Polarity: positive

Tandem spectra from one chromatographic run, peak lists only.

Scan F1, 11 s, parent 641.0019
strong (>30%): 602.0208 622.0216
medium (5-30%): 475.9928 520.0050 540.0040 582.0146 603.0220 621.9806

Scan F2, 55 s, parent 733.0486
strong (>30%): 622.0270 644.0087
medium (5-30%): 116.0695 131.0018 149.0131 377.0208 623.0389 645.0093

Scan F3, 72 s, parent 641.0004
strong (>30%): 602.0260
medium (5-30%): 582.0204

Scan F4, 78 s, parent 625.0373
strong (>30%): 622.0289
medium (5-30%): 540.0068 623.0316
weak (<5%): 477.9899

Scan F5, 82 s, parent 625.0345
strong (>30%): 622.0284
medium (5-30%): 540.0060 623.0317

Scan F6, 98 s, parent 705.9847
strong (>30%): 644.0093
medium (5-30%): 84.9624 151.0426 510.5216 582.0161 602.0160 645.0167 685.9709 705.9798

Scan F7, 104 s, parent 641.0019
strong (>30%): 602.0292 637.9781

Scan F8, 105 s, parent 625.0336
strong (>30%): 622.0286
medium (5-30%): 540.0062 623.0318
weak (<5%): 477.9900

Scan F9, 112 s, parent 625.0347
strong (>30%): 622.0289
medium (5-30%): 540.0069 623.0316
weak (<5%): 477.9906

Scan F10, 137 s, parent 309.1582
strong (>30%): 129.0268 181.0507 225.0763 231.0665 275.0919
medium (5-30%): 100.0216 138.0332 146.0313 151.0395 153.0558 169.0506 173.0539 182.0531 201.0578 226.0835 242.0582 260.0675 263.0675 276.0958 280.1249
weak (<5%): 104.1080 188.0470

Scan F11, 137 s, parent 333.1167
strong (>30%): 147.0447 204.1018
medium (5-30%): 101.0595 119.0500 148.0507 168.1381 171.1496 186.1511 188.1799 205.1066 275.1125 333.1184
weak (<5%): 251.0939

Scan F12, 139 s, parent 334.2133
strong (>30%): 147.0454 204.1013
medium (5-30%): 74.0577 84.0810 91.0562 114.0907 119.0492 128.1088 156.1047 171.1515 187.1427 188.1765 205.1053 303.1476 332.1511 334.2155
weak (<5%): 332.1978

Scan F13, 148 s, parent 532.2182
strong (>30%): 473.1456
medium (5-30%): 143.0347 231.0672 265.0871 275.0945 319.0831 325.1053 474.1465 475.1509 532.2205
weak (<5%): 225.0766 297.1134 342.1090

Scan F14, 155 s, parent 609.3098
strong (>30%): 609.3074
weak (<5%): 130.0884 133.0883 164.0720 182.0822 189.0918 220.1228 478.1983 479.1964 527.2792 566.3004 567.2994 592.2694 592.3848 593.2819 606.2780 607.2985

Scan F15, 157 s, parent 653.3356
strong (>30%): 653.3347
weak (<5%): 89.0618 133.0861 156.0120 177.1100 285.0244 328.9873 329.1453 369.0929 650.3036 651.3049

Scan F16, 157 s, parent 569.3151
strong (>30%): 156.0123 285.0221 569.3131
medium (5-30%): 108.0456 287.0207
weak (<5%): 157.0177 158.0074 286.0213 566.2782 567.2835

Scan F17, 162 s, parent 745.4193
strong (>30%): 745.4187
medium (5-30%): 742.3933 743.3972
weak (<5%): 129.1033 177.1019 260.0790 285.1265 303.1701 355.1107 374.1363 449.1078 550.7762 567.7944 705.9836 743.8785

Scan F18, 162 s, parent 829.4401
strong (>30%): 829.4402
weak (<5%): 89.0612 133.0863 220.1218 512.1627 523.2170 684.1786 811.4766

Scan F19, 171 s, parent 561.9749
strong (>30%): 436.1989 437.2084 561.9672
medium (5-30%): 133.0856 137.0602 151.0397 180.1022 215.0726 315.1710 316.1833 321.1148 329.1492 339.1263 343.1638 435.1936 481.2623 525.2870 559.2495 559.3152 559.9611 560.1962 560.2745

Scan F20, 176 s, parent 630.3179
strong (>30%): 204.1029 630.3166
medium (5-30%): 147.0450 205.1054 236.1074 275.1756 410.1970 411.2009 484.2823 485.2846 613.2963

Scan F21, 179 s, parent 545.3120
strong (>30%): 271.1454 297.1617 298.1674 419.2217 420.2269 421.2363 422.2408
medium (5-30%): 272.1505 299.1726 404.1968 405.2065 406.2145 407.2176 418.2139 423.2435 543.2967 545.3118

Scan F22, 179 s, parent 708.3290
strong (>30%): 151.0399 613.2905 614.2936
medium (5-30%): 152.0424 180.1014 343.1639 379.1119 396.1791 410.1987 411.2014 467.2490 611.2704 615.2955 706.3443 708.3265
weak (<5%): 147.0454 339.1361 354.1340 706.2706

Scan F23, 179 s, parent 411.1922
strong (>30%): 244.1232 245.1288 287.1400 288.1255
medium (5-30%): 107.0493 124.0774 214.1250 242.1188 243.1460 246.1332 258.1359 259.1418 286.1324 305.1484 306.1522
weak (<5%): 122.0601 123.0440 134.0974 166.0902 243.1195 289.1485 304.1434

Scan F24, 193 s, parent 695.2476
strong (>30%): 151.0401
medium (5-30%): 133.0872 137.0599 152.0438 259.0974 309.1132
weak (<5%): 146.0948 177.1131 277.0868 325.1078 339.1245

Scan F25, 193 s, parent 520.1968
strong (>30%): 137.0603 215.0698 321.1124 339.1231 340.1262
medium (5-30%): 138.0632 151.0397 163.0757 166.0893 189.0517 201.0542 202.0627 233.0804 289.0850 306.0910 307.0994 311.1314 322.1194 398.2119 485.3804 503.3831 517.3248

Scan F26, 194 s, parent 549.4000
strong (>30%): 547.3572 549.3989
medium (5-30%): 133.0884 137.0633 151.0385 175.1192 407.2147 408.2184 421.2381 422.2407 496.3625 532.4241 546.3212
weak (<5%): 177.1142 177.9477 183.1144 230.0798 406.2149 420.2252 529.2866 531.3868 532.3987

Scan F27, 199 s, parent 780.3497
strong (>30%): 634.3129 635.3174
medium (5-30%): 147.0439 151.0394 208.0987 396.1797 410.1983 616.3048 617.3045 632.3025 636.3163 777.2929 780.3483
weak (<5%): 209.1021 441.2161

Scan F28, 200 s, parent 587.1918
strong (>30%): 151.0397
medium (5-30%): 152.0431 255.1028 283.0969 284.1006 407.1490 408.1511 464.2182
weak (<5%): 256.1053 465.2259

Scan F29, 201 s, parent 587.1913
strong (>30%): 151.0398
medium (5-30%): 152.0435 255.1017 283.0973 407.1490
weak (<5%): 256.1071 284.1002

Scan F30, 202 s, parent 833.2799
strong (>30%): 151.0399
medium (5-30%): 152.0445 153.0550 325.1117 681.2335 682.2333
weak (<5%): 259.0970 289.1550 513.1918
